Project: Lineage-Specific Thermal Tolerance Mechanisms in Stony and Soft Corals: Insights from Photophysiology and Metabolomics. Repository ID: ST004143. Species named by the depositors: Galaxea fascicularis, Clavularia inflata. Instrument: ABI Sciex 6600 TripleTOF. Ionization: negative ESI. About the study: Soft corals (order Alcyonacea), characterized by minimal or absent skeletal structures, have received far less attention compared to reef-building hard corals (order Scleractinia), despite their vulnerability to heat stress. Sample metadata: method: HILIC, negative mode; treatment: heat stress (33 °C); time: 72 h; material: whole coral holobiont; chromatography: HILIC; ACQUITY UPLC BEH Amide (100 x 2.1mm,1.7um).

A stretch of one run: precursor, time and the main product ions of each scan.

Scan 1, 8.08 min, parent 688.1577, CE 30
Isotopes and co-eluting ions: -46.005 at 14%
strong (>30%): 688.1661
weak (<5%): 141.0117 595.4409 670.1682

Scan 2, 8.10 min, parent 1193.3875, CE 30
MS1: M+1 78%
strong (>30%): 1133.3647

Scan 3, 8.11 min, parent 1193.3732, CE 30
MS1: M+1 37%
strong (>30%): 1133.3705

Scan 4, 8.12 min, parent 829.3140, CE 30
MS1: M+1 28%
strong (>30%): 829.3193
weak (<5%): 697.2819 705.3853 740.2986 750.8512 758.2831 811.3217

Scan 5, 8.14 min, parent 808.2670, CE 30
strong (>30%): 748.2542
medium (5-30%): 220.0842 262.0915 304.1001 323.0916 382.1304 706.2550 748.2229 790.2567
weak (<5%): 141.0226 808.2599

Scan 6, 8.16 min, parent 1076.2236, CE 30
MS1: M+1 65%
strong (>30%): 1076.2281
medium (5-30%): 996.2715
weak (<5%): 1016.3007 1072.8109

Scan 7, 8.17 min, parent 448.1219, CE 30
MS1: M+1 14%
strong (>30%): 448.1180
medium (5-30%): 124.0153
weak (<5%): 59.0144 328.0702

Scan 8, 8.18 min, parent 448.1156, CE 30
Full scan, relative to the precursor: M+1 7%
strong (>30%): 124.0159 286.0693 349.7846
medium (5-30%): 286.0833 347.8438 349.3268

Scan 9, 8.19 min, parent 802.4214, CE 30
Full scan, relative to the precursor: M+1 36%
strong (>30%): 802.4216
weak (<5%): 744.6344 784.3804 784.4217

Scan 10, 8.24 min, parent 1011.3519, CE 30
strong (>30%): 526.1642 951.3386 993.3336
medium (5-30%): 262.0865 304.1030 454.1673 508.1744 914.8622 951.3083

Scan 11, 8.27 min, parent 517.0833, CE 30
strong (>30%): 265.1495
weak (<5%): 480.8448

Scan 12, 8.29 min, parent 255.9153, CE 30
strong (>30%): 78.9609 158.9259
